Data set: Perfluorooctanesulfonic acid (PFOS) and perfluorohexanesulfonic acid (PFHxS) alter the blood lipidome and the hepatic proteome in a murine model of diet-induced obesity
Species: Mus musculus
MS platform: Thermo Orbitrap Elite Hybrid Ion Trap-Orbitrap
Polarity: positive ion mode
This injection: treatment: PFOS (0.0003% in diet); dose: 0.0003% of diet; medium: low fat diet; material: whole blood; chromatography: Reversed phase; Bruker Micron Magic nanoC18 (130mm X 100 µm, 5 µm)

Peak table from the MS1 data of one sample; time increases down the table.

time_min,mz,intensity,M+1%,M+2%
37.41,731.604,1.0e3,-,-
37.41,678.477,8.4e2,-,-
37.41,493.031,8.1e2,-,-
37.46,437.214,4.0e3,-,-
37.46,419.277,2.6e3,-,-
37.46,375.250,2.3e3,-,-
37.46,409.133,1.7e3,-,-
37.46,415.233,1.7e3,-,-
37.46,641.259,1.6e3,-,-
37.46,639.406,1.4e3,-,-
37.46,370.085,1.1e3,-,-
37.46,351.251,9.0e2,-,-
37.46,517.065,8.6e2,-,-
37.53,467.033,1.7e3,-,-
37.53,371.327,1.6e3,-,-
37.53,442.353,1.2e3,-,-
37.53,683.433,1.1e3,-,-
37.55,353.041,1.0e4,-,-
37.55,369.145,5.8e3,-,-
37.55,487.279,3.5e3,-,-
37.55,364.261,2.5e3,-,-
37.55,595.380,1.7e3,-,-
37.55,369.012,1.7e3,-,-
37.55,402.988,1.4e3,-,-
37.55,409.293,8.9e2,-,-
37.60,603.263,1.6e4,-,-
37.60,401.171,5.9e3,-,-
37.60,390.111,2.2e3,-,-
37.60,455.178,2.0e3,-,-
37.60,391.109,1.9e3,-,-
37.60,595.154,1.2e3,-,-
37.66,515.085,1.3e3,-,-
37.66,534.098,9.5e2,-,-
37.73,417.039,5.1e3,-,-
37.73,630.191,4.4e3,35,-
37.73,479.351,1.5e3,-,-
37.73,610.985,1.1e3,-,-
37.73,812.671,9.2e2,-,-
37.77,685.302,1.6e4,37,-
37.77,735.571,9.6e3,-,-
37.77,398.327,7.9e3,23,-
37.77,507.328,2.1e3,-,-
37.77,491.085,1.3e3,-,-
37.84,759.571,1.6e4,-,-
37.84,808.583,1.2e4,-,-
37.84,762.589,5.9e3,-,-
37.84,533.096,2.8e3,-,-
37.84,812.606,2.5e3,-,-
37.84,577.517,2.3e3,-,-
37.84,790.620,1.9e3,-,-
37.84,455.349,1.7e3,-,-
37.84,779.230,1.2e3,-,-
37.84,497.343,1.2e3,-,-
37.84,423.399,1.1e3,-,-
37.84,731.604,1.1e3,-,-
37.84,517.102,9.7e2,-,-
37.84,431.219,9.6e2,-,-
37.90,753.611,7.6e3,47,-
37.90,448.342,3.9e3,37,-
37.90,756.550,2.7e3,54,-
37.90,603.533,2.3e3,44,-
37.90,785.651,1.6e3,58,-
37.90,811.667,1.6e3,-,-
37.90,784.184,1.1e3,-,-
37.90,835.602,1.1e3,-,-
37.90,1072.305,1.0e3,-,-
37.95,430.888,1.1e4,-,-
37.95,432.885,9.2e3,-,-
37.95,452.870,4.2e3,-,-
37.95,401.341,3.7e3,-,-
37.95,550.385,2.0e3,-,-
37.95,740.521,1.4e3,-,-
37.95,370.355,1.3e3,-,-
37.95,542.323,1.2e3,-,-
37.95,492.035,1.2e3,-,-
38.01,809.586,6.0e3,-,-
38.01,428.891,4.5e3,-,-
38.01,785.587,4.5e3,-,-
38.01,367.245,1.7e3,-,-
38.01,575.502,1.5e3,-,-
38.01,415.357,1.5e3,-,-
38.01,812.541,1.0e3,-,-
38.01,622.076,9.3e2,-,-
38.06,418.995,1.9e4,-,-
38.06,788.615,1.5e4,51,-
38.06,806.567,8.9e3,50,-
38.06,457.099,8.3e3,25,18
38.06,639.087,3.2e3,51,-
38.06,813.682,3.2e3,-,-
38.06,546.079,2.5e3,-,-
38.06,834.599,1.9e3,-,-
38.06,549.073,1.8e3,-,-
38.08,780.549,3.8e3,-,-
38.08,363.250,2.6e3,-,-
38.08,493.049,2.5e3,-,-
38.08,706.536,1.6e3,-,-
38.08,493.013,1.3e3,-,-
38.08,623.055,1.2e3,-,-
38.08,394.162,1.1e3,-,-
38.08,813.617,9.6e2,-,-
38.13,424.342,2.8e3,-,-
38.13,746.966,1.9e3,-,-
38.13,627.533,1.4e3,-,-
38.13,504.307,1.4e3,-,-
38.13,431.297,1.3e3,-,-
38.13,402.345,1.2e3,-,-
38.13,595.153,1.1e3,-,-
38.13,483.152,1.1e3,-,-
38.13,533.115,1.0e3,-,-
38.13,712.127,9.8e2,-,-
38.13,581.365,9.4e2,-,-
38.15,563.088,1.4e4,-,-
38.15,804.549,4.6e3,-,-
38.15,529.137,3.9e3,-,-
38.15,736.574,2.4e3,-,-
38.15,387.272,2.4e3,-,-
38.15,383.026,1.8e3,-,-
38.15,592.373,1.4e3,-,-
38.15,581.083,1.0e3,-,-
38.18,503.148,3.0e3,44,-
38.18,832.581,1.9e3,62,-
38.18,460.987,1.3e3,-,-
38.20,577.125,2.4e3,-,-
38.20,441.104,1.6e3,-,-
38.20,790.557,1.5e3,54,-
38.20,528.308,1.4e3,-,-
38.20,746.604,1.2e3,-,-
38.20,566.087,1.0e3,-,-
38.20,567.050,1.0e3,-,-
38.20,799.181,9.9e2,-,-
38.20,402.988,9.7e2,-,-
38.23,732.552,3.3e3,44,-
38.23,363.231,2.8e3,-,-
38.23,787.667,1.7e3,-,-
38.23,703.441,1.3e3,-,-
38.23,366.288,1.2e3,-,-
38.23,475.073,1.2e3,-,-
38.23,755.618,1.1e3,-,-
38.23,504.344,9.1e2,-,-
38.27,771.339,5.9e3,38,-
38.27,531.117,4.6e3,39,-
38.27,724.952,2.2e3,-,-
38.27,766.383,1.7e3,-,-
38.27,543.099,1.7e3,-,-
38.27,427.089,1.7e3,-,-
38.27,399.039,1.6e3,-,-
38.27,614.385,1.5e3,-,-
38.27,533.042,1.1e3,-,-
38.30,784.584,7.7e3,-,-
38.30,746.464,2.3e3,-,-
38.30,658.913,2.0e3,-,-
38.30,641.085,1.2e3,-,-
38.30,655.380,1.1e3,-,-
38.30,457.117,9.9e2,-,-
38.30,654.124,9.4e2,-,-
38.33,814.630,3.6e3,-,-
38.33,680.425,3.3e3,73,-
38.33,431.218,1.6e3,-,-
38.33,513.186,1.0e3,-,-
38.33,370.085,1.0e3,-,-
38.33,688.938,9.0e2,-,-
38.33,421.992,8.3e2,-,-
38.39,711.281,1.3e4,34,-
38.39,706.326,5.2e3,-,-
38.39,689.299,3.1e3,-,-
38.39,724.451,2.5e3,56,-
38.39,367.085,2.1e3,-,-
38.39,768.552,1.9e3,-,-
38.39,457.044,1.9e3,-,-
38.39,518.323,1.7e3,-,-
38.39,721.942,1.3e3,-,-
38.39,614.888,1.3e3,-,-
38.39,531.026,1.1e3,-,-
38.42,385.274,1.1e4,28,-
38.42,491.035,3.7e3,-,-
38.42,636.147,3.5e3,34,-
38.42,565.086,3.5e3,-,-
38.42,548.273,3.1e3,-,-
38.42,365.266,2.5e3,-,-
38.42,527.295,2.5e3,-,-
38.42,636.398,2.3e3,-,-
38.42,467.159,1.6e3,-,-
38.42,768.477,1.5e3,80,-
38.42,443.104,1.0e3,-,-
38.42,743.955,9.6e2,-,-
38.42,699.929,9.6e2,-,-
38.42,666.925,8.8e2,-,-
38.45,564.089,5.5e3,-,-
38.45,490.088,5.2e3,-,-
38.45,447.099,5.1e3,-,-
38.45,480.308,1.9e3,-,-
38.45,456.120,1.8e3,-,-
38.45,409.329,1.6e3,-,-
38.45,355.333,1.2e3,-,-
38.45,476.313,1.2e3,-,-
38.45,765.968,1.0e3,-,-
38.53,658.412,2.5e3,-,-
38.53,548.058,2.1e3,-,-
38.53,549.056,1.7e3,-,-
38.53,677.394,1.1e3,-,-
38.53,425.215,9.6e2,-,-
38.57,357.260,3.6e3,-,-
38.57,702.437,2.8e3,78,-
38.57,636.900,1.5e3,-,-
38.57,483.215,1.2e3,-,-
38.57,493.031,1.1e3,-,-
38.57,710.951,1.0e3,-,-
38.57,626.037,8.9e2,-,-
38.59,381.101,1.5e4,17,11
38.59,397.042,1.1e4,20,-
38.59,361.273,8.1e3,29,-
38.59,524.274,7.3e3,29,-
38.59,419.994,4.8e3,-,-
38.59,468.308,3.7e3,-,-
38.59,450.298,2.7e3,-,-
38.59,409.293,1.9e3,-,-
38.59,814.686,1.8e3,-,-
38.59,481.232,1.8e3,-,-
38.59,546.255,1.3e3,-,-
38.59,365.106,9.9e2,-,-
38.62,417.039,5.2e3,-,-
38.62,420.992,3.4e3,-,-
38.62,389.305,2.2e3,-,-
38.62,517.101,1.2e3,-,-
38.62,367.336,1.0e3,-,-
38.62,404.943,9.2e2,-,-
38.69,454.292,3.7e3,29,-
38.69,436.282,2.4e3,-,-
38.69,415.222,1.5e3,-,-
38.69,405.960,1.2e3,-,-
38.69,433.233,1.2e3,-,-
38.69,612.180,1.0e3,-,-
38.69,439.203,9.4e2,-,-
38.74,526.291,7.3e3,-,-
38.74,545.078,6.5e3,-,-
38.74,547.058,5.4e3,-,-
38.74,508.281,3.9e3,-,-
38.74,476.274,2.4e3,-,-
38.80,455.120,5.4e3,-,-
38.80,374.102,2.6e3,-,-
38.80,369.336,2.3e3,-,-
38.80,607.114,1.7e3,-,-
38.80,403.018,1.4e3,-,-
38.80,853.247,1.3e3,-,-
38.80,716.454,1.2e3,-,-
38.80,694.441,9.8e2,-,-
38.80,757.555,7.9e2,-,-
38.85,473.076,5.7e3,29,19
38.85,767.152,2.4e3,-,-
38.85,910.235,1.9e3,51,-
38.85,669.173,1.1e3,-,-
38.85,425.111,9.9e2,-,-
38.92,484.282,7.5e3,-,-
38.92,569.342,1.0e3,-,-
38.92,705.209,9.7e2,-,-
38.92,640.631,8.6e2,-,-
38.95,502.292,1.8e4,26,-
38.95,359.159,4.1e3,-,-
38.95,441.240,2.6e3,-,-
38.95,512.238,2.3e3,-,-
38.95,463.222,1.9e3,-,-
38.95,546.255,1.1e3,-,-
38.95,575.412,9.9e2,-,-
38.95,738.466,9.9e2,-,-
38.95,421.992,7.5e2,-,-
38.97,480.212,3.2e3,-,-
38.97,448.187,1.7e3,-,-
38.97,491.085,1.7e3,-,-
38.97,448.099,1.7e3,-,-
38.97,610.985,1.0e3,-,-
38.97,550.329,9.5e2,-,-
39.00,683.006,1.1e3,-,-
39.00,768.153,1.1e3,-,-
39.00,836.217,9.4e2,-,-
39.00,947.219,9.3e2,-,-
39.04,397.078,7.0e3,23,16
39.04,568.338,2.6e3,-,-
39.04,395.295,1.1e3,-,-
39.04,528.308,9.2e2,-,-
39.04,377.265,8.0e2,-,-
39.09,566.086,1.1e3,-,-
39.09,499.146,8.2e2,-,-
39.09,581.084,7.7e2,-,-
39.17,399.251,1.8e4,-,-
39.17,599.114,1.2e4,30,-
39.17,594.158,4.1e3,-,-
39.17,432.191,3.3e3,-,-
39.17,667.174,2.4e3,-,-
39.17,659.286,2.2e3,43,-
39.20,637.304,1.3e4,37,9
39.20,365.136,5.1e3,24,-
39.20,581.241,4.5e3,42,-
39.20,478.292,1.5e3,-,-
39.20,419.037,1.2e3,-,-
39.20,460.282,1.1e3,-,-
39.20,354.739,9.2e2,-,-
39.20,469.137,8.1e2,-,-
39.23,354.670,1.1e3,-,-
39.23,355.404,1.0e3,-,-
39.23,530.323,9.1e2,-,-
39.28,526.328,2.7e3,36,-
39.28,489.339,2.2e3,-,-
39.28,625.390,1.9e3,-,-
39.28,354.707,1.3e3,-,-
39.30,400.342,9.8e3,-,-
39.30,445.313,4.9e3,16,-
39.30,581.365,2.6e3,-,-
39.30,462.298,1.2e3,-,-
39.30,566.321,1.1e3,-,-
39.35,401.288,7.8e3,-,-
39.35,537.338,3.4e3,-,-
39.35,480.308,2.4e3,32,-
39.35,525.179,2.0e3,-,-
39.35,383.128,1.8e3,-,-
39.35,354.677,1.3e3,-,-
39.35,561.396,1.1e3,-,-
39.35,355.427,1.1e3,-,-
39.35,354.655,9.0e2,-,-
39.35,517.370,8.9e2,-,-
39.38,357.260,5.0e3,-,-
39.38,493.313,3.5e3,-,-
39.38,470.087,1.7e3,-,-
39.38,354.804,1.4e3,-,-
39.38,354.600,1.3e3,-,-
39.38,469.313,1.2e3,-,-
39.38,466.128,7.9e2,-,-
39.44,449.287,3.2e3,-,-
39.44,405.262,3.1e3,-,-
39.44,355.542,1.1e3,-,-
39.44,355.352,1.1e3,-,-
39.48,396.068,1.8e3,-,-
39.48,355.459,1.4e3,-,-
39.48,354.615,1.1e3,-,-
39.48,355.397,1.1e3,-,-
39.48,355.614,1.0e3,-,-
39.48,819.211,9.7e2,-,-
39.48,354.573,9.5e2,-,-
39.48,395.119,8.7e2,-,-
39.53,354.683,1.4e3,-,-
39.53,354.641,1.3e3,-,-
39.53,354.779,1.1e3,-,-
39.53,947.219,8.8e2,-,-
39.53,726.164,8.0e2,-,-
39.58,383.204,1.2e4,17,-
39.58,354.569,1.1e3,-,-
39.58,355.490,1.0e3,-,-
39.58,354.192,9.1e2,-,-
39.61,355.588,1.3e3,-,-
39.61,354.590,1.1e3,-,-
39.61,354.619,1.0e3,-,-
39.61,354.733,8.5e2,-,-
39.61,376.095,8.2e2,-,-
39.66,354.666,1.6e3,-,-
39.66,355.480,1.5e3,-,-
39.66,355.506,1.5e3,-,-
39.66,355.576,1.1e3,-,-
39.66,479.351,8.4e2,-,-
39.66,399.075,8.2e2,-,-
39.68,354.774,1.8e3,-,-
39.68,355.363,1.5e3,-,-
39.68,625.039,1.1e3,-,-
39.68,355.388,9.7e2,-,-
39.72,373.103,1.4e4,-,-
39.72,575.104,3.0e3,-,-
39.72,354.609,2.8e3,-,-
39.72,427.362,2.4e3,-,-
39.72,354.767,2.0e3,-,-
39.72,544.106,1.9e3,-,-
39.72,355.535,1.8e3,-,-
39.72,355.524,1.8e3,-,-
39.72,383.243,1.5e3,-,-
39.72,369.124,1.5e3,-,-
39.72,354.661,1.5e3,-,-
39.72,355.607,1.4e3,-,-
39.72,539.146,1.4e3,-,-
39.72,355.442,1.3e3,-,-
39.72,355.392,1.2e3,-,-
39.72,577.103,1.1e3,-,-
39.72,477.317,9.9e2,-,-
39.72,1149.324,9.6e2,-,-
39.72,457.117,9.4e2,-,-
39.72,363.289,9.1e2,-,-
39.72,1055.297,8.5e2,-,-
39.72,356.602,7.8e2,-,-
39.72,835.603,7.4e2,-,-
39.76,355.427,1.4e3,-,-
39.76,355.487,1.2e3,-,-
39.76,354.723,1.2e3,-,-
39.76,354.750,1.2e3,-,-
39.76,355.377,1.2e3,-,-
39.76,637.147,7.6e2,-,-
39.78,579.291,1.6e3,-,-
39.78,355.512,1.3e3,-,-
39.78,354.622,1.2e3,-,-
39.78,355.368,9.9e2,-,-
39.80,354.673,1.5e3,-,-
39.80,576.105,1.1e3,-,-
39.80,523.133,9.8e2,-,-
39.80,354.793,9.5e2,-,-
39.80,719.405,8.2e2,-,-
